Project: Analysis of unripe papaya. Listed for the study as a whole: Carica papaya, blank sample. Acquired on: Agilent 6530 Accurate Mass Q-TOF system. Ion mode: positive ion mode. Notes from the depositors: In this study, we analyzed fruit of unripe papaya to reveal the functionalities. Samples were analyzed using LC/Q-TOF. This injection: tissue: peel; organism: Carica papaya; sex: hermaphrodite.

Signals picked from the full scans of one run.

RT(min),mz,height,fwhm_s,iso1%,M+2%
12.42,116.052,3.2e3,4,-,-
12.43,149.044,8.8e3,48,17,-
12.47,249.995,3.3e3,88,-,-
12.47,924.014,4.6e3,20,-,-
12.76,922.010,1.5e5,20,20,-
12.76,121.051,3.7e4,20,7,-
12.78,133.067,3.5e3,28,-,-
12.83,924.013,4.5e3,20,-,-
12.92,176.930,4.2e3,113,-,-
13.00,232.980,5.6e3,136,-,-
13.09,922.010,1.3e5,21,20,-
13.12,121.051,3.1e4,20,-,-
13.15,923.012,2.6e4,21,-,-
13.39,370.233,8.8e3,13,-,-
13.42,924.014,4.8e3,20,-,-
13.47,922.010,1.3e5,21,-,-
13.48,121.051,3.0e4,21,-,-
13.78,924.014,4.5e3,20,-,-
13.84,922.010,1.4e5,21,19,-
13.84,121.051,3.7e4,21,-,-
14.10,384.248,6.6e3,8,28,-
14.19,922.010,1.2e5,21,19,4
14.19,121.051,3.2e4,21,-,-
14.22,175.976,3.1e3,186,-,-
14.34,114.091,3.1e3,8,-,-
14.43,419.246,9.7e3,11,-,-
14.44,924.014,4.0e3,20,-,-
14.54,434.237,3.5e3,6,28,-
14.54,298.096,1.2e4,5,16,-
14.55,922.010,1.2e5,21,19,-
14.56,121.051,3.1e4,21,9,-
14.66,924.014,4.2e3,20,-,-
14.68,580.295,6.6e3,6,36,-
14.75,205.097,1.4e4,5,13,-
14.76,188.070,8.1e3,5,15,-
14.80,121.051,3.3e4,21,-,-
14.90,418.243,2.2e5,6,22,-
14.90,256.190,1.1e4,6,16,-
14.91,922.010,1.1e5,21,20,-
14.95,923.012,2.2e4,21,-,-
15.20,385.233,4.8e3,5,21,-
15.27,922.010,1.2e5,20,-,-
15.27,121.051,3.6e4,20,-,-
15.27,580.295,7.6e3,5,-,-
15.32,412.280,3.2e3,6,-,-
15.41,152.070,3.3e3,4,-,-
15.42,422.105,4.3e3,4,-,-
15.42,400.123,8.2e3,5,-,-
15.43,924.013,3.8e3,20,-,-
15.62,922.010,1.1e5,21,19,-
15.63,121.051,3.2e4,20,-,-
15.73,505.247,5.7e3,8,-,-
15.74,504.243,2.1e4,9,-,-
15.79,924.014,3.5e3,20,-,-
15.82,666.296,2.4e4,5,34,11
15.82,272.185,4.9e3,7,-,-
15.95,504.243,1.6e4,7,28,-
15.98,922.010,1.0e5,21,20,-
15.98,121.051,3.1e4,21,-,-
15.98,114.091,3.6e3,26,-,-
15.99,223.153,4.4e3,5,-,-
16.02,922.010,9.8e4,21,-,-
16.06,924.015,3.3e3,20,-,-
16.09,140.953,3.5e3,236,-,-
16.17,504.244,1.7e5,4,25,5
16.24,256.191,4.1e5,6,15,2
16.25,238.180,8.4e3,5,-,-
16.32,923.012,2.0e4,21,-,-
16.34,121.051,2.9e4,21,-,-
16.52,923.012,2.0e4,21,-,-
16.55,372.201,4.7e3,5,22,-
16.65,924.015,3.3e3,20,-,-
16.66,922.010,9.7e4,21,-,-
16.70,121.051,3.3e4,21,-,-
16.73,328.714,5.4e3,6,29,-
16.76,328.212,1.4e4,7,-,-
16.80,924.014,3.3e3,20,-,-
16.81,238.071,3.2e3,5,-,-
16.83,460.253,5.2e3,5,28,-
16.98,445.181,3.4e3,4,-,-
17.02,922.010,9.5e4,20,-,-
17.05,121.051,3.5e4,20,-,-
17.05,923.012,1.9e4,20,-,-
17.17,924.014,3.5e3,20,-,-
17.20,611.159,1.1e4,4,37,10
17.20,303.049,8.5e3,4,19,-
17.22,757.218,3.9e4,4,38,13
17.27,531.342,7.6e3,5,-,-
17.28,266.175,1.6e4,5,33,-
17.31,371.212,4.6e3,7,50,-
17.34,491.347,4.3e3,8,37,-
17.34,246.178,8.8e3,10,12,-
17.37,922.010,8.8e4,21,21,-
17.41,121.051,3.1e4,20,-,-
17.43,258.206,5.4e3,4,-,-
17.47,313.140,5.0e3,5,20,-
17.52,252.086,4.0e3,5,-,-
17.59,163.038,3.7e3,5,-,-
17.61,237.171,5.5e3,6,26,-
17.64,140.953,3.2e3,105,-,-
17.65,247.186,2.1e4,8,33,-
17.74,238.180,9.7e5,7,30,-
17.74,475.353,2.9e5,8,30,-
17.74,220.169,8.5e3,7,20,-
17.75,229.175,3.1e3,6,-,-
17.76,922.010,9.1e4,21,20,-
17.76,121.051,3.3e4,21,-,-
17.76,239.305,3.4e3,6,-,-
17.76,407.289,4.7e3,6,-,-
18.00,252.159,6.9e3,4,21,-
18.03,122.964,5.7e3,878,-,-
18.11,121.051,3.0e4,20,-,-
18.11,922.010,8.2e4,20,20,4
18.32,374.144,3.5e4,4,19,4
18.32,379.099,4.9e3,4,19,-
18.32,395.073,4.1e3,4,-,-
18.42,237.172,3.3e3,8,-,-
18.43,245.170,2.2e4,6,33,-
18.47,922.010,8.8e4,20,20,-
18.47,121.051,3.7e4,20,-,-
18.52,245.673,3.2e3,3,32,-
18.54,270.206,6.1e4,5,17,2
18.62,477.368,2.7e4,5,33,6
18.63,239.188,5.1e4,5,35,-
18.64,240.193,5.4e3,5,-,-
18.73,369.274,4.0e3,5,-,-
18.75,251.185,4.3e3,11,-,-
18.79,354.175,5.4e3,5,-,-
18.82,922.010,8.8e4,20,20,-
18.82,121.051,3.6e4,20,-,-
18.85,147.043,8.4e3,5,14,-
18.86,165.054,3.9e3,5,-,-
18.89,457.120,6.1e3,5,20,14
18.90,404.095,2.2e4,5,-,-
18.90,420.068,8.4e3,6,23,14
18.90,231.049,3.2e3,5,-,-
18.91,427.170,4.7e3,6,24,-
18.91,399.139,9.4e4,5,20,5
18.91,405.099,4.1e3,6,-,-
18.91,382.113,4.6e3,5,-,-
19.03,165.055,3.5e3,5,-,-
19.03,147.044,8.3e3,5,10,-
19.14,922.010,7.9e4,20,21,4
19.18,121.051,3.7e4,20,-,-
19.23,177.054,3.5e3,5,-,-
19.28,403.258,5.4e3,5,29,-
19.39,158.966,5.4e3,51,-,-
19.52,922.010,8.2e4,20,20,4
19.52,121.051,3.9e4,20,7,-
19.55,149.044,1.4e4,116,-,-
19.87,922.010,7.8e4,20,20,-
19.87,121.051,3.7e4,20,-,-
19.87,185.114,5.6e3,10,-,-
19.89,163.132,7.9e4,11,10,2
19.89,180.159,4.0e3,9,-,-
19.89,89.060,1.0e4,10,-,-
19.89,101.096,4.9e3,10,-,-
19.89,107.071,1.9e4,12,-,-
19.93,81.938,3.9e3,667,-,-
19.94,197.117,4.9e3,5,-,-
20.19,922.010,8.2e4,20,-,-
20.20,121.051,4.1e4,20,-,-
20.21,923.012,1.6e4,20,-,-
20.30,158.966,5.1e3,58,-,-
20.39,924.014,3.2e3,20,-,-
20.45,494.366,3.7e3,7,-,-
20.47,493.363,1.0e4,7,-,-
20.54,922.010,7.4e4,20,-,-
20.57,121.051,3.6e4,20,-,-
20.57,923.012,1.5e4,20,-,-
20.76,122.053,3.1e3,20,-,-
20.92,922.010,7.3e4,20,21,-
20.92,121.051,3.9e4,20,-,-
21.27,922.010,7.2e4,20,20,4
21.27,121.051,4.1e4,20,-,-
21.52,122.053,3.2e3,20,-,-
21.57,923.012,1.4e4,20,-,-
21.62,922.010,7.1e4,20,-,-
21.62,121.051,4.1e4,20,-,-
21.83,158.966,4.8e3,133,-,-
21.97,922.010,7.0e4,20,20,-
21.97,121.051,3.8e4,20,-,-
22.02,923.013,1.3e4,20,-,-
22.27,922.010,6.4e4,20,-,-
22.27,188.200,5.9e3,5,-,-
22.32,121.051,3.9e4,20,8,-
22.34,175.097,3.1e3,6,-,-
22.35,143.070,4.1e3,9,-,-
22.68,922.010,6.4e4,20,20,-
22.68,121.051,4.1e4,20,8,-
22.70,246.242,1.2e4,4,17,-
23.04,922.010,7.0e4,20,20,-
23.04,121.051,4.6e4,20,-,-
23.07,226.179,4.8e3,4,-,-
23.08,244.190,7.0e3,5,18,-
23.10,492.331,3.5e3,4,-,-
23.39,922.010,6.7e4,20,20,-
23.39,121.051,4.8e4,20,-,-
23.43,923.012,1.3e4,21,19,-
23.65,489.332,4.1e3,4,-,-
23.65,191.164,5.2e3,6,-,-
23.75,922.010,6.9e4,21,-,-
23.75,121.051,4.6e4,21,-,-
23.75,261.109,3.1e3,7,-,-
23.81,158.967,3.6e3,84,-,-
23.96,491.346,4.9e3,5,41,-
24.06,122.053,3.2e3,20,-,-
24.11,922.010,6.1e4,21,20,-
24.11,121.051,4.3e4,21,-,-
24.13,308.207,3.7e3,5,-,-
24.13,164.078,3.3e3,12,-,-
24.13,262.113,3.3e3,12,-,-
24.23,163.075,2.6e4,13,-,-
24.23,105.034,4.5e3,12,-,-
24.24,261.109,1.9e4,14,-,-
24.46,922.010,5.9e4,21,19,-
24.47,121.051,4.7e4,21,-,-
24.47,261.109,5.2e4,8,15,-
24.47,284.185,3.6e3,7,25,-
24.48,163.075,6.9e4,7,11,-
24.48,239.127,8.8e4,7,15,-
24.48,117.091,1.1e4,6,10,-
24.48,277.083,4.4e3,7,-,-
24.48,59.050,9.8e3,7,-,-
24.48,105.034,8.6e3,7,10,-
24.49,77.039,3.2e3,7,-,-
24.60,222.169,4.6e3,7,-,-
24.60,205.143,2.1e4,6,13,-
24.61,87.045,9.4e3,7,-,-
24.75,923.012,1.3e4,21,-,-
24.82,922.010,5.7e4,21,-,-
24.83,121.051,4.5e4,21,7,-
24.95,228.195,2.6e4,16,18,-
24.97,250.177,3.6e3,15,-,-
25.02,274.274,4.0e4,5,18,3
25.07,192.138,3.8e3,6,-,-
25.14,158.967,3.3e3,21,-,-
25.19,922.010,5.9e4,21,20,5
25.19,121.051,5.0e4,21,-,-
25.30,158.967,3.5e3,43,-,-
25.38,923.012,1.1e4,21,21,-
25.49,122.053,3.7e3,20,-,-
25.50,158.154,1.9e4,6,-,-
25.53,237.112,6.6e3,6,-,-
25.54,115.076,5.0e3,5,-,-
25.54,121.051,5.1e4,21,-,-
25.55,922.010,5.5e4,21,-,-
25.81,121.051,5.1e4,21,-,-
25.88,122.053,3.9e3,20,-,-
25.90,922.010,5.7e4,21,20,-
26.03,158.967,3.1e3,43,-,-
26.06,258.242,4.1e3,5,17,-
26.26,387.179,2.0e4,5,27,6
26.26,404.206,1.6e4,5,28,6
26.26,432.237,3.8e3,5,-,-
26.27,922.010,5.5e4,21,20,-
26.27,121.051,5.0e4,21,-,-
26.32,178.122,4.4e3,5,-,-
26.46,231.250,3.3e3,6,-,-
26.48,230.247,2.0e4,7,-,-
26.58,122.054,4.3e3,21,-,-
26.63,922.010,5.4e4,21,21,-
26.63,121.051,5.4e4,21,-,-
26.66,217.107,3.4e3,39,-,-
26.95,121.051,5.5e4,21,-,-
26.98,122.053,3.9e3,21,-,-
26.99,922.010,5.5e4,21,20,-
27.10,149.024,4.0e3,5,-,-
27.12,177.054,5.5e3,6,-,-
27.29,122.053,4.1e3,21,-,-
27.32,922.010,5.4e4,21,20,-
27.35,329.005,6.0e3,7,-,-
27.36,121.051,5.8e4,21,-,-
27.37,327.008,6.0e3,8,-,-
27.42,261.109,3.3e3,84,-,-
27.68,261.109,3.5e3,82,-,-
27.71,121.051,5.4e4,21,-,-
27.71,922.010,5.2e4,21,21,-
27.87,415.211,2.6e4,5,29,6
27.88,432.238,2.1e4,5,27,-
27.88,460.268,4.6e3,5,-,-
28.05,922.010,5.2e4,21,21,-
28.08,121.051,5.7e4,21,8,-
28.10,111.117,7.8e3,5,-,-
28.10,129.127,1.2e4,6,-,-
28.12,199.168,3.2e3,5,-,-
28.38,122.053,5.0e3,21,-,-
28.44,121.051,6.8e4,21,-,-
28.44,922.010,5.9e4,21,19,-
28.61,122.053,4.6e3,21,-,-
28.73,199.169,2.9e4,6,15,-
28.73,111.117,2.3e4,6,-,-
28.73,217.179,3.3e3,5,-,-
28.74,69.070,5.3e3,5,-,-
28.79,922.010,5.5e4,21,20,-
28.79,121.051,6.4e4,21,-,-
28.91,163.038,3.3e3,7,-,-
28.91,163.074,3.1e3,24,-,-
28.96,537.302,4.9e3,5,41,-
28.97,532.347,8.1e3,5,35,-
28.97,353.269,6.0e3,5,-,-
29.03,114.091,3.2e3,177,-,-
29.03,231.159,3.1e3,7,-,-
29.06,195.102,7.3e3,6,-,-
29.12,922.010,5.3e4,21,-,-
29.14,261.110,3.4e3,13,-,-
29.15,121.051,6.9e4,21,7,-
29.15,923.012,1.1e4,21,-,-
29.33,923.012,1.2e4,21,-,-
29.35,304.299,1.3e4,6,-,-
29.37,305.302,3.3e3,6,-,-
29.46,221.118,3.1e3,6,-,-
29.48,122.054,5.2e3,20,-,-
29.51,121.051,6.7e4,21,-,-
29.51,922.010,5.5e4,21,-,-
29.52,200.200,3.5e3,5,-,-
29.80,122.053,5.6e3,20,-,-
29.86,922.010,5.3e4,21,21,4
29.87,121.051,7.4e4,21,-,-
29.89,149.059,3.6e3,5,-,-
29.90,267.159,7.6e3,6,-,-
30.12,704.515,8.4e3,6,-,-
30.14,705.518,3.6e3,6,-,-
30.18,121.139,3.9e3,20,-,-
30.23,121.051,7.4e4,21,8,-
30.23,922.010,6.0e4,21,20,-
30.23,660.488,1.5e4,7,40,-
30.32,617.466,7.5e3,7,-,-
30.34,616.462,2.2e4,7,-,-
30.45,572.436,2.7e4,6,31,8
30.57,528.410,3.2e4,7,31,-
30.57,239.129,3.2e3,37,-,-
30.58,261.108,3.2e3,2,-,-
30.58,121.051,8.2e4,21,7,-
30.58,922.010,5.6e4,21,19,-
30.65,923.013,1.1e4,21,19,-
30.66,467.357,3.2e3,7,-,-
30.67,484.384,3.5e4,7,27,6
30.77,261.109,4.0e3,144,-,-
30.77,440.358,3.5e4,7,24,-
30.78,423.332,4.1e3,6,-,-
30.88,396.331,3.6e4,7,-,-
30.88,379.304,6.2e3,7,-,-
30.90,397.335,8.1e3,7,-,-
30.91,327.077,8.6e3,6,19,-
30.94,121.051,8.3e4,21,7,-
30.94,922.010,5.5e4,21,-,-
30.97,353.309,5.8e3,7,-,-
30.98,335.279,1.3e4,7,22,-
30.99,352.305,2.4e4,7,-,-
31.01,291.252,1.1e4,7,19,-
31.02,308.279,1.4e4,7,21,-
31.08,454.373,3.5e3,26,35,-
31.09,264.253,4.5e3,6,21,-
31.11,247.226,1.0e4,7,-,-
31.25,239.128,3.4e3,8,-,-
31.25,272.256,3.4e3,6,29,-
31.28,922.010,5.5e4,21,21,-
31.28,410.347,3.3e3,14,41,-
31.30,121.051,9.0e4,21,-,-
31.39,332.330,6.1e3,5,-,-
31.43,284.330,1.1e4,10,23,-
31.53,923.012,1.1e4,21,-,-
31.55,239.128,3.1e3,12,-,-
31.67,121.051,8.7e4,21,-,-
31.67,922.010,5.5e4,21,-,-
31.71,261.241,4.5e3,19,-,-
31.80,358.367,7.1e3,5,-,-
32.00,121.139,4.4e3,19,-,-
32.03,121.051,1.1e5,21,-,-
32.03,922.010,5.7e4,21,20,-
32.13,512.415,3.2e3,26,-,-
32.17,343.154,3.3e3,7,-,-
32.18,163.075,6.2e3,11,-,-
32.25,326.377,8.1e3,5,29,-
32.34,121.139,4.4e3,19,-,-
32.35,361.223,3.3e3,5,-,-
32.39,121.051,9.9e4,21,8,-
32.39,922.010,5.9e4,21,22,3
32.49,239.129,3.4e3,36,-,-
32.55,424.361,3.1e3,23,-,-
32.58,273.184,3.6e3,6,-,-
32.60,340.393,8.5e3,5,21,-
32.61,226.097,6.9e3,6,-,-
32.65,121.139,4.4e3,15,-,-
32.69,121.139,4.5e3,2,-,-
32.71,149.023,2.9e4,6,10,-
32.71,301.140,4.7e3,7,21,-
32.71,279.159,4.4e4,6,20,-
32.71,205.085,1.5e4,6,-,-
32.72,923.012,1.1e4,21,-,-
32.75,121.051,9.4e4,21,7,-
32.75,922.010,5.1e4,21,-,-
32.79,321.166,6.3e3,6,-,-
32.90,121.139,4.7e3,10,-,-
33.11,121.051,1.2e5,21,-,-
33.11,922.010,5.9e4,21,20,-
33.25,261.109,4.1e3,108,-,-
33.30,239.128,3.6e3,38,-,-
33.33,312.362,1.4e4,10,32,-
